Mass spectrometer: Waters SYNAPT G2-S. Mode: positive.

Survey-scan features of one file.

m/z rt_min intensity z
210.985 4.51 8.0e2 -
147.981 4.51 6.5e2 -
269.013 4.51 5.7e2 -
268.066 4.51 5.1e2 -
190.011 4.51 4.5e2 -
275.045 4.52 1.0e3 -
181.979 4.52 7.6e2 -
189.043 4.52 6.9e2 -
278.994 4.52 5.6e2 -
219.055 4.52 5.4e2 -
169.907 4.52 4.8e2 -
282.057 4.52 4.3e2 -
161.048 4.52 4.2e2 -
208.073 4.54 2.2e3 -
279.041 4.54 8.2e2 -
365.106 4.54 7.7e2 -
413.261 4.54 6.5e2 -
221.010 4.54 4.2e2 -
249.055 4.56 1.4e3 -
205.055 4.56 1.2e3 -
331.099 4.56 7.4e2 -
228.078 4.56 7.2e2 -
303.104 4.56 6.0e2 -
241.959 4.56 4.2e2 -
160.051 4.56 4.2e2 -
228.083 4.58 1.2e3 -
246.950 4.58 6.8e2 -
312.942 4.58 5.3e2 -
220.996 4.58 5.2e2 -
321.140 4.58 5.1e2 -
114.997 4.59 1.1e3 -
244.061 4.59 6.6e2 -
115.070 4.59 5.5e2 -
305.119 4.59 5.5e2 -
233.030 4.59 4.2e2 -
243.955 4.59 4.1e2 -
391.157 4.59 4.1e2 -
141.032 4.61 5.3e2 -
249.041 4.61 4.9e2 -
465.163 4.61 4.7e2 -
201.128 4.61 4.6e2 -
250.116 4.61 4.1e2 -
421.054 4.63 5.6e2 -
224.054 4.63 5.1e2 -
272.996 4.63 4.7e2 -
351.094 4.63 4.4e2 -
289.075 4.63 4.1e2 -
214.953 4.63 4.0e2 -
161.041 4.64 1.3e3 -
331.045 4.64 8.0e2 -
417.135 4.64 6.4e2 -
219.081 4.64 4.9e2 -
306.996 4.64 4.9e2 -
238.012 4.64 4.7e2 -
164.983 4.66 1.4e3 -
233.070 4.66 1.3e3 -
279.072 4.66 1.1e3 -
191.051 4.66 9.3e2 -
241.021 4.66 6.2e2 -
232.972 4.66 5.7e2 -
188.047 4.66 5.4e2 -
421.166 4.68 1.7e3 -
405.134 4.68 4.3e2 -
302.955 4.70 1.5e3 -
319.029 4.70 1.0e3 -
194.990 4.70 8.8e2 -
201.073 4.70 8.6e2 -
230.983 4.70 4.4e2 -
120.075 4.70 4.4e2 -
150.989 4.70 4.1e2 -
333.115 4.71 5.7e3 1
159.050 4.71 2.2e3 -
177.040 4.71 7.5e2 -
217.055 4.71 6.8e2 -
265.001 4.71 6.1e2 -
235.998 4.71 5.7e2 -
141.958 4.71 5.6e2 -
162.045 4.71 5.2e2 -
317.028 4.73 2.5e3 -
296.953 4.73 5.4e2 -
249.989 4.73 5.3e2 -
209.005 4.73 5.1e2 -
145.977 4.73 5.0e2 -
307.059 4.73 4.9e2 -
317.120 4.76 1.8e3 -
191.050 4.76 9.9e2 -
231.017 4.76 8.4e2 -
291.046 4.76 7.7e2 -
129.014 4.76 7.1e2 -
117.040 4.76 6.0e2 -
276.048 4.76 4.6e2 -
372.162 4.78 1.3e3 -
198.989 4.78 8.9e2 -
321.024 4.78 5.8e2 -
298.965 4.78 4.8e2 -
304.954 4.78 4.3e2 -
229.105 4.79 6.4e3 1
140.023 4.79 1.1e3 -
303.025 4.79 8.7e2 -
250.961 4.79 6.4e2 -
305.084 4.79 5.4e2 -
309.040 4.79 5.3e2 -
196.975 4.79 4.9e2 -
125.018 4.79 4.7e2 -
287.022 4.81 7.2e2 -
112.956 4.81 6.3e2 -
315.103 4.81 5.2e2 -
127.025 4.81 5.2e2 -
306.993 4.81 4.4e2 -
245.953 4.81 4.4e2 -
312.943 4.81 4.3e2 -
259.115 4.83 4.2e3 1
180.998 4.83 1.1e3 -
226.981 4.83 4.8e2 -
265.075 4.84 1.4e3 -
229.981 4.84 6.6e2 -
226.965 4.84 6.3e2 -
465.155 4.84 5.8e2 -
303.105 4.84 5.2e2 -
166.961 4.86 7.7e2 -
296.969 4.86 6.4e2 -
325.075 4.86 6.0e2 -
208.991 4.86 5.3e2 -
248.948 4.86 4.7e2 -
122.013 4.86 4.7e2 -
208.995 4.88 8.6e2 -
323.081 4.88 5.7e2 -
277.045 4.90 6.2e2 -
361.145 4.90 5.8e2 -
255.015 4.90 4.9e2 -
201.034 4.90 4.9e2 -
401.102 4.90 4.5e2 -
162.966 4.90 4.2e2 -
257.100 4.91 7.5e2 -
268.069 4.91 4.9e2 -
259.025 4.93 1.2e3 -
273.006 4.93 1.0e3 -
179.990 4.93 7.7e2 -
327.057 4.93 7.4e2 -
288.117 4.93 5.6e2 -
305.081 4.93 4.9e2 -
124.026 4.93 4.8e2 -
287.986 4.93 4.5e2 -
246.007 4.93 4.4e2 -
160.051 4.93 4.4e2 -
245.017 4.93 4.2e2 -
393.171 4.95 1.7e3 -
113.940 4.95 4.7e2 -
243.083 4.95 4.6e2 -
169.906 4.95 4.1e2 -
260.957 4.96 9.6e2 -
419.151 4.96 8.2e2 -
250.962 4.96 5.5e2 -
173.028 4.96 5.3e2 -
230.005 4.96 4.6e2 -
235.995 4.96 4.5e2 -
363.052 4.96 4.5e2 -
243.952 4.96 4.4e2 -
188.960 4.96 4.2e2 -
271.114 4.98 1.0e3 -
244.984 4.98 7.5e2 -
152.998 4.98 5.3e2 -
235.169 4.98 4.6e2 -
144.980 5.00 1.2e3 -
265.073 5.00 1.0e3 -
309.050 5.00 1.0e3 -
156.051 5.00 9.5e2 -
236.017 5.00 8.0e2 -
291.026 5.00 6.9e2 -
177.993 5.00 6.8e2 -
105.013 5.00 6.7e2 -
152.013 5.00 5.1e2 -
203.021 5.00 4.5e2 -
162.981 5.00 4.2e2 -
287.110 5.02 5.9e3 -
195.115 5.02 7.3e2 -
305.088 5.02 4.4e2 -
238.015 5.02 4.1e2 -
289.125 5.03 5.8e3 1
405.137 5.03 6.6e2 -
212.927 5.03 6.0e2 -
239.948 5.03 5.6e2 -
187.095 5.03 4.4e2 -
303.140 5.05 1.5e3 -
292.023 5.05 5.2e2 -
272.000 5.05 4.1e2 -
231.113 5.05 4.0e2 -
259.078 5.07 1.1e3 -
220.035 5.07 9.2e2 -
224.052 5.07 8.8e2 -
245.102 5.07 7.9e2 -
250.981 5.07 7.9e2 -
194.983 5.07 5.0e2 -
304.956 5.07 4.9e2 -
141.071 5.07 4.5e2 -
256.943 5.07 4.4e2 -
242.955 5.10 9.6e2 -
413.260 5.10 8.9e2 -
177.037 5.10 7.6e2 -
385.063 5.10 7.3e2 -
218.111 5.10 5.9e2 -
184.133 5.10 4.9e2 -
276.929 5.10 4.6e2 -
303.101 5.10 4.6e2 -
134.983 5.10 4.5e2 -
141.033 5.10 4.5e2 -
276.048 5.10 4.1e2 -
281.053 5.11 3.4e3 -
241.020 5.11 8.3e2 -
226.963 5.11 8.0e2 -
302.125 5.11 7.4e2 -
363.052 5.11 6.3e2 -
237.023 5.11 5.8e2 -
260.952 5.11 4.6e2 -
135.024 5.13 1.9e3 -
131.930 5.13 1.2e3 -
224.984 5.13 1.1e3 -
465.156 5.13 6.6e2 -
384.957 5.13 6.2e2 -
321.026 5.13 6.1e2 -
264.999 5.13 5.1e2 -
359.132 5.13 4.8e2 -
170.535 5.13 4.8e2 -
291.023 5.15 1.1e3 -
231.044 5.15 8.1e2 -
228.081 5.15 8.0e2 -
245.983 5.15 7.8e2 -
246.950 5.15 5.8e2 -
307.061 5.15 5.5e2 -
191.000 5.15 4.6e2 -
250.959 5.15 4.5e2 -
287.985 5.15 4.4e2 -
201.034 5.15 4.3e2 -
166.978 5.16 1.6e3 -
132.005 5.16 9.5e2 -
151.001 5.16 9.5e2 -
127.024 5.16 8.1e2 -
255.083 5.16 7.9e2 -
198.975 5.16 5.2e2 -
111.961 5.16 4.3e2 -
152.998 5.18 7.2e2 -
219.056 5.18 6.6e2 -
210.989 5.18 5.6e2 -
115.955 5.18 5.1e2 -
178.020 5.18 4.6e2 -
319.138 5.18 4.6e2 -
405.131 5.18 4.0e2 -
375.124 5.20 1.6e3 -
361.149 5.20 1.1e3 -
211.007 5.20 9.9e2 -
171.113 5.20 9.4e2 -
302.129 5.20 9.0e2 -
377.137 5.20 6.4e2 -
125.018 5.20 5.1e2 -
250.947 5.20 4.0e2 -
188.071 5.22 3.4e3 -
146.060 5.22 2.2e3 -
139.075 5.22 1.5e3 -
379.030 5.22 1.3e3 -
174.991 5.22 1.1e3 -
189.074 5.22 8.6e2 -
187.096 5.22 6.0e2 -
227.089 5.22 5.9e2 -
144.081 5.22 5.2e2 -
361.143 5.23 1.5e3 -
136.062 5.23 1.4e3 -
298.098 5.23 1.2e3 -
134.036 5.23 5.0e2 -
118.065 5.23 4.9e2 -
239.955 5.23 4.6e2 -
299.109 5.23 4.6e2 -
227.041 5.23 4.1e2 -
265.076 5.25 1.2e3 -
273.000 5.25 6.5e2 -
306.999 5.25 5.5e2 -
181.979 5.25 4.6e2 -
275.046 5.27 1.3e3 -
273.131 5.27 1.1e3 -
172.001 5.27 7.2e2 -
260.961 5.27 5.7e2 -
331.099 5.27 4.6e2 -
369.940 5.27 4.3e2 -
257.099 5.28 6.8e2 -
253.008 5.28 5.0e2 -
315.103 5.28 4.4e2 -
209.078 5.30 1.4e3 -
244.982 5.30 1.3e3 -
141.031 5.30 4.5e2 -
124.026 5.30 4.1e2 -
458.900 5.32 1.3e3 3
319.022 5.32 9.6e2 -
327.059 5.32 9.3e2 -
139.980 5.32 6.2e2 -
174.076 5.34 1.1e3 -
272.007 5.34 1.1e3 -
149.024 5.34 7.0e2 -
196.929 5.34 5.5e2 -
312.946 5.34 5.0e2 -
210.983 5.34 4.9e2 -
247.007 5.34 4.2e2 -
267.016 5.34 4.1e2 -
245.100 5.35 1.1e3 -
249.027 5.35 1.0e3 -
140.024 5.35 9.6e2 -
287.026 5.35 6.9e2 -
296.967 5.35 6.4e2 -
198.977 5.35 6.2e2 -
201.109 5.35 5.6e2 -
116.071 5.35 4.8e2 -
277.105 5.35 4.6e2 -
250.985 5.37 9.7e2 -
187.977 5.37 9.0e2 -
138.964 5.37 6.9e2 -
171.150 5.37 6.5e2 -
193.997 5.37 6.4e2 -
229.104 5.39 3.0e3 -
164.983 5.39 1.1e3 -
485.671 5.39 1.0e3 -
485.872 5.39 9.9e2 -
413.265 5.39 8.3e2 -
291.043 5.39 7.5e2 -
277.026 5.39 6.0e2 -
303.022 5.39 5.7e2 -
218.109 5.39 5.0e2 -
319.135 5.40 3.3e3 -
404.899 5.40 1.3e3 -
309.047 5.40 1.2e3 -
273.003 5.40 1.1e3 -
302.961 5.40 5.2e2 -
229.055 5.40 5.1e2 -
298.966 5.40 4.6e2 -
421.056 5.40 4.5e2 -
265.078 5.43 1.1e3 -
182.041 5.43 6.1e2 -
227.089 5.43 5.5e2 -
236.015 5.43 5.4e2 -
170.536 5.43 4.9e2 -
194.980 5.43 4.4e2 -
322.975 5.43 4.4e2 -
319.028 5.45 1.4e3 -
359.130 5.45 1.3e3 -
161.041 5.45 1.1e3 -
145.009 5.45 9.1e2 -
485.473 5.45 7.8e2 -
140.954 5.45 5.7e2 -
276.931 5.45 5.1e2 -
239.005 5.45 4.7e2 -
323.077 5.45 4.6e2 -
325.016 5.45 4.5e2 -
225.108 5.45 4.2e2 -
191.000 5.45 4.0e2 -
333.115 5.47 1.7e3 -
437.031 5.47 1.3e3 -
110.012 5.47 8.9e2 -
246.953 5.47 6.4e2 -
275.110 5.47 4.8e2 -
258.150 5.47 4.7e2 -
219.017 5.47 4.4e2 -
189.992 5.47 4.4e2 -
212.034 5.47 4.0e2 -
133.035 5.48 2.0e3 -
196.979 5.48 6.9e2 -
125.019 5.48 4.2e2 -
236.019 5.50 6.7e2 -
321.020 5.50 4.5e2 -
141.072 5.50 4.1e2 -
213.110 5.52 2.5e3 -
377.033 5.52 8.9e2 -
303.026 5.52 7.4e2 -
181.976 5.52 4.7e2 -
215.126 5.52 4.4e2 -
287.043 5.52 4.4e2 -
417.135 5.54 7.8e2 -
277.043 5.54 7.8e2 -
229.983 5.54 5.4e2 -
285.095 5.54 5.4e2 -
157.967 5.54 4.7e2 -
287.049 5.54 4.5e2 -
229.053 5.55 5.5e2 -
139.956 5.55 5.2e2 -
198.019 5.57 1.8e3 -
348.070 5.57 9.4e2 -
375.162 5.57 9.4e2 -
136.062 5.57 7.2e2 -
260.960 5.57 6.9e2 -
117.040 5.57 4.7e2 -
439.100 5.59 7.3e2 -
348.074 5.59 6.6e2 -
299.110 5.59 5.6e2 -
101.008 5.60 6.2e2 -
241.020 5.60 5.8e2 -
361.146 5.60 4.7e2 -
416.150 5.62 9.4e2 -
183.011 5.62 8.2e2 -
365.102 5.62 6.7e2 -
376.161 5.64 5.4e2 -
243.018 5.64 5.0e2 -
172.000 5.64 4.3e2 -
325.016 5.64 4.1e2 -
289.125 5.66 3.5e3 -
